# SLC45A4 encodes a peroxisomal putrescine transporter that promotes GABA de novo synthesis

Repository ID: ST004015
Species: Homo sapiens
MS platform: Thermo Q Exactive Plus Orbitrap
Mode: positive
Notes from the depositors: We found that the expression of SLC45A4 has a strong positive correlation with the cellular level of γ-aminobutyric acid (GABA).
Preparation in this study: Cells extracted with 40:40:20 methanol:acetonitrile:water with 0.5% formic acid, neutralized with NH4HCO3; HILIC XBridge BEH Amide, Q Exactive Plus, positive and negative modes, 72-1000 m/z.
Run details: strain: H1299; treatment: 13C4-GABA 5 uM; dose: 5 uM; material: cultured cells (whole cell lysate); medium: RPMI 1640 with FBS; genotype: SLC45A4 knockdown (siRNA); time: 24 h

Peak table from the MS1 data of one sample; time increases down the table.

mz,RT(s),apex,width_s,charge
714.641,971,5.2e4,7,-
779.607,971,3.8e4,8,-
714.557,971,4.9e4,5,-
714.725,972,6.6e4,7,-
237.163,973,1.8e5,319,-
266.123,975,3.8e4,124,-
305.159,975,3.7e4,140,-
422.289,976,4.4e4,172,-
146.081,978,1.6e5,620,-
220.925,980,1.5e5,111,-
167.106,987,5.2e4,170,-
174.112,988,4.1e4,345,-
113.108,991,1.3e5,421,-
85.042,996,3.2e4,102,-
141.091,997,3.5e4,163,-
330.263,999,6.4e4,147,-
324.216,1002,4.8e4,134,-
112.076,1005,3.3e4,241,-
135.080,1007,4.2e4,156,-
189.073,1008,1.2e5,142,-
135.084,1011,4.7e4,158,-
123.085,1012,1.3e5,631,-
130.086,1017,7.5e4,708,-
157.133,1023,6.1e4,185,-
164.115,1025,3.5e4,175,-
150.112,1026,8.0e4,694,-
158.117,1027,3.6e4,267,-
343.144,1028,4.1e4,28,-
185.117,1040,3.8e4,155,-
272.200,1047,7.3e4,320,-
164.920,1050,1.6e5,148,-
257.099,1052,5.9e4,158,-
228.159,1053,4.0e4,212,-
246.923,1057,5.1e4,105,-
124.097,1059,3.9e4,140,-
131.118,1060,1.5e5,389,-
113.071,1062,4.9e4,367,-
172.097,1064,6.9e4,767,-
152.128,1069,8.5e4,153,-
144.063,1069,6.1e4,98,-
331.002,1069,5.3e4,123,-
337.212,1071,3.2e4,238,-
413.265,1071,8.3e4,28,1
436.341,1071,4.4e4,21,-
408.308,1072,6.7e4,151,-
225.109,1072,4.7e4,132,-
107.071,1072,4.3e4,167,-
199.169,1073,6.7e4,151,-
396.394,1073,6.2e4,13,-
247.226,1073,1.1e5,70,-
182.117,1073,8.5e4,243,-
198.149,1073,3.4e4,296,-
250.177,1073,3.2e4,145,-
264.253,1074,1.4e5,138,-
304.248,1074,1.2e5,152,-
304.284,1074,4.2e4,37,-
287.220,1075,6.3e4,173,-
327.007,1075,1.6e5,142,-
240.131,1075,1.1e5,215,-
268.915,1075,5.2e4,63,-
155.106,1075,4.0e4,161,-
338.341,1076,2.6e5,14,1
360.323,1076,3.9e4,13,-
186.995,1077,2.3e5,198,-
181.133,1077,4.7e4,227,-
256.154,1077,8.6e4,308,-
231.251,1077,3.9e4,22,-
292.959,1078,4.2e4,55,-
230.247,1079,2.2e5,22,-
211.096,1079,1.1e5,151,-
226.904,1079,5.5e4,94,-
172.133,1079,5.2e4,256,-
447.346,1079,4.4e4,14,-
186.912,1079,1.0e5,160,-
117.091,1079,8.9e4,307,-
301.141,1079,6.8e4,129,-
89.060,1079,5.4e4,841,-
186.149,1080,3.9e4,140,-
154.122,1080,3.8e4,220,-
210.956,1082,1.1e5,107,-
194.147,1082,6.1e4,301,-
238.180,1082,3.6e4,35,-
226.987,1084,1.5e5,77,-
237.196,1084,6.4e4,37,-
122.096,1085,7.7e4,42,-
130.123,1085,3.4e4,224,-
174.149,1087,5.9e4,139,-
721.505,1087,3.2e4,16,-
250.949,1088,1.9e5,77,-
326.377,1088,4.2e4,18,-
157.083,1089,7.7e4,167,-
358.918,1089,3.5e4,208,-
684.201,1089,4.7e4,13,-
262.113,1090,3.3e4,113,-
162.091,1091,5.1e4,43,-
304.299,1091,6.4e4,12,-
332.331,1091,4.1e4,14,-
759.221,1091,3.6e4,18,-
156.138,1092,1.5e5,138,-
233.078,1092,7.3e4,150,-
284.331,1093,3.4e4,17,-
244.263,1093,4.9e4,18,-
296.918,1094,1.1e5,219,-
380.900,1094,5.9e4,77,-
294.938,1095,4.3e4,66,-
758.220,1095,5.3e4,18,-
219.174,1096,1.1e5,37,-
316.920,1097,7.3e4,83,-
698.253,1097,3.7e4,16,1
376.211,1099,3.4e4,39,-
312.362,1099,5.0e4,27,-
318.900,1100,1.0e5,196,-
337.104,1101,7.6e4,129,-
214.253,1103,3.2e4,20,-
202.180,1104,1.4e5,146,-
274.910,1106,1.2e5,198,-
274.936,1107,4.8e4,208,-
186.221,1118,3.1e4,34,-
162.907,1120,7.0e4,112,-
416.373,1124,3.2e4,131,-
184.889,1124,5.8e4,115,-
431.384,1125,3.9e4,71,-
115.123,1128,6.2e4,79,-
158.190,1129,5.9e4,39,-
292.284,1132,3.4e4,157,-
217.107,1133,1.8e5,315,-
388.211,1134,6.4e4,106,-
407.283,1134,5.2e4,67,-
358.200,1140,3.4e4,193,-
149.117,1142,3.2e4,199,-
244.190,1143,1.0e5,214,-
177.148,1144,5.1e4,196,-
214.983,1144,5.0e4,133,-
229.199,1148,3.3e4,146,-
208.934,1150,5.8e4,119,-
284.185,1150,9.2e4,165,-
230.916,1150,6.2e4,147,-
193.002,1152,6.1e4,177,-
226.180,1152,1.6e5,193,1
322.185,1152,7.8e4,227,-
124.076,1153,6.8e4,196,-
406.279,1156,2.3e5,70,-
238.201,1156,7.9e4,77,-
196.154,1156,8.7e4,69,-
288.289,1157,1.3e5,224,-
336.310,1158,3.2e4,124,-
240.180,1163,7.2e4,137,-
182.190,1163,3.5e4,33,-
144.175,1167,1.1e5,85,-
266.174,1179,3.2e4,215,-
319.895,1201,9.3e4,180,-
253.923,1211,1.2e5,182,-
147.959,1211,8.9e4,177,-
338.901,1221,3.2e4,149,-
381.895,1223,3.9e4,167,-
148.993,1223,3.2e4,183,-
116.107,1227,1.6e5,214,-
298.908,1231,5.5e4,149,-
103.131,1231,4.3e4,47,-
178.134,1240,4.8e4,43,-
101.079,1240,3.2e4,69,-
295.934,1241,6.4e4,212,-
116.144,1242,4.6e4,38,-
297.913,1243,5.7e4,187,-
232.937,1245,7.3e4,142,-
192.944,1253,8.6e4,158,-
133.076,1254,6.9e4,37,-
81.045,1259,8.1e4,222,-
89.116,1263,4.5e4,32,-
158.154,1264,1.7e5,227,-
217.106,1272,1.1e5,17,-
128.143,1286,6.2e4,25,-
73.077,1291,1.1e5,24,-
